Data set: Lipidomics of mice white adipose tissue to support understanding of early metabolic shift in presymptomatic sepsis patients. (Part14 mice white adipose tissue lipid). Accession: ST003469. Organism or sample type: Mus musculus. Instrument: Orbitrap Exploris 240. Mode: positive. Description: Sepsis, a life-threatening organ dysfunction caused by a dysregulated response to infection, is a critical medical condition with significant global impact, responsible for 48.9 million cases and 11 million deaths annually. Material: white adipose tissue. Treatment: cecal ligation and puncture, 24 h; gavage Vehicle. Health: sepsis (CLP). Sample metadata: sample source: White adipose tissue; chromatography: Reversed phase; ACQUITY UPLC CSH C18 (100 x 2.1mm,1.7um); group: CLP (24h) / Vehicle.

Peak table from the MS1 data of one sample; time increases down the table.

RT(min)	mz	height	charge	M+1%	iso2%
13.56	994.347	3.5e6	1	88	89
13.56	644.562	3.1e6	1	60	-
13.56	1009.349	2.6e6	-	-	-
13.56	760.586	2.1e6	1	51	-
13.56	751.664	1.0e6	-	-	-
13.56	429.300	9.9e5	-	-	-
13.56	916.681	7.9e5	-	-	-
13.56	515.446	7.8e5	-	-	-
13.56	993.329	7.4e5	-	-	-
13.56	238.099	7.0e5	-	-	-
13.57	1023.380	4.9e6	1	84	55
13.57	1022.379	4.0e6	-	-	-
13.57	1038.320	2.7e6	1	85	-
13.57	669.507	2.4e6	1	56	-
13.57	589.480	1.6e6	1	47	-
13.57	1014.264	9.8e5	-	-	-
13.57	1027.283	9.4e5	1	82	-
13.57	788.619	7.6e5	-	-	-
13.58	355.321	5.9e6	1	36	-
13.58	584.525	4.8e6	-	-	-
13.58	672.526	4.4e6	-	-	-
13.58	687.496	4.2e6	-	-	-
13.58	749.512	3.7e6	1	46	-
13.58	491.446	3.2e6	1	37	-
13.58	890.663	2.7e6	1	59	-
13.58	525.524	2.3e6	-	-	-
13.58	652.588	2.2e6	1	34	-
13.58	631.470	2.0e6	-	-	-
13.58	892.298	1.5e6	1	88	58
13.58	701.568	1.4e6	-	-	-
13.58	697.618	1.4e6	-	-	-
13.58	570.509	1.2e6	-	-	-
13.58	355.285	1.2e6	-	-	-
13.58	798.599	1.1e6	-	-	-
13.58	665.512	1.0e6	-	-	-
13.58	688.587	8.8e5	-	-	-
13.58	547.506	7.4e5	-	-	-
13.58	668.612	7.1e5	-	-	-
13.59	780.591	4.4e6	1	56	-
13.59	507.513	4.2e6	1	35	-
13.59	770.629	2.4e6	-	-	-
13.59	831.694	1.7e6	1	68	-
13.59	593.514	1.3e6	-	-	-
13.60	1167.255	4.0e6	1	110	-
13.60	1147.494	3.2e6	1	99	-
13.60	203.086	2.6e6	-	-	-
13.60	359.029	1.9e6	-	-	-
13.60	299.062	1.6e6	-	-	-
13.60	355.070	1.4e6	-	-	-
13.60	1173.337	1.4e6	-	-	-
13.60	1372.364	1.2e6	-	-	-
13.60	829.691	1.1e6	-	-	-
13.60	824.614	9.7e5	-	-	-
13.60	676.623	9.3e5	-	-	-
13.60	1370.359	8.4e5	1	91	-
13.62	684.590	5.9e6	1	47	13
13.62	1148.157	2.9e6	3	108	-
13.62	1148.459	2.4e6	-	-	-
13.62	809.651	1.9e6	1	60	-
13.62	1397.154	1.9e6	1	85	-
13.62	735.697	1.5e6	1	55	-
13.62	764.574	1.4e6	-	-	-
13.62	268.978	1.3e6	-	-	-
13.62	371.101	1.0e6	-	-	-
13.63	725.570	5.5e6	1	44	-
13.63	1187.352	3.6e6	-	-	-
13.63	741.543	2.2e6	1	51	-
13.63	1112.283	1.8e6	1	109	-
13.63	763.663	1.7e6	-	-	-
13.63	625.517	1.5e6	-	-	-
13.63	828.693	1.2e6	-	-	-
13.63	930.695	9.9e5	-	-	-
13.63	1253.282	9.7e5	-	-	-
13.64	924.270	6.9e6	-	-	-
13.64	540.535	5.7e6	1	40	-
13.64	603.535	5.1e6	1	45	12
13.64	620.562	5.0e6	1	48	-
13.64	651.495	2.8e6	-	-	-
13.64	614.535	1.7e6	-	-	-
13.64	568.566	1.6e6	-	-	-
13.64	545.490	1.2e6	-	-	-
13.64	582.582	1.2e6	-	-	-
13.64	566.550	1.1e6	-	-	-
13.64	698.571	1.0e6	-	-	-
13.64	980.331	8.0e5	-	-	-
13.64	1304.068	7.1e5	-	-	-
13.65	925.271	6.7e6	1	83	52
13.65	596.598	6.5e6	1	43	-
13.65	586.541	6.0e6	1	36	-
13.65	657.485	4.6e6	-	-	-
13.65	493.462	3.9e6	1	48	-
13.65	1192.310	3.9e6	1	70	41
13.65	591.496	3.5e6	1	44	-
13.65	764.677	3.4e6	1	50	-
13.65	721.538	3.1e6	-	-	-
13.65	743.557	2.4e6	1	54	-
13.65	814.283	2.3e6	1	77	70
13.65	403.284	1.8e6	-	-	-
13.65	981.335	1.1e6	-	-	-
13.65	505.461	1.1e6	-	-	-
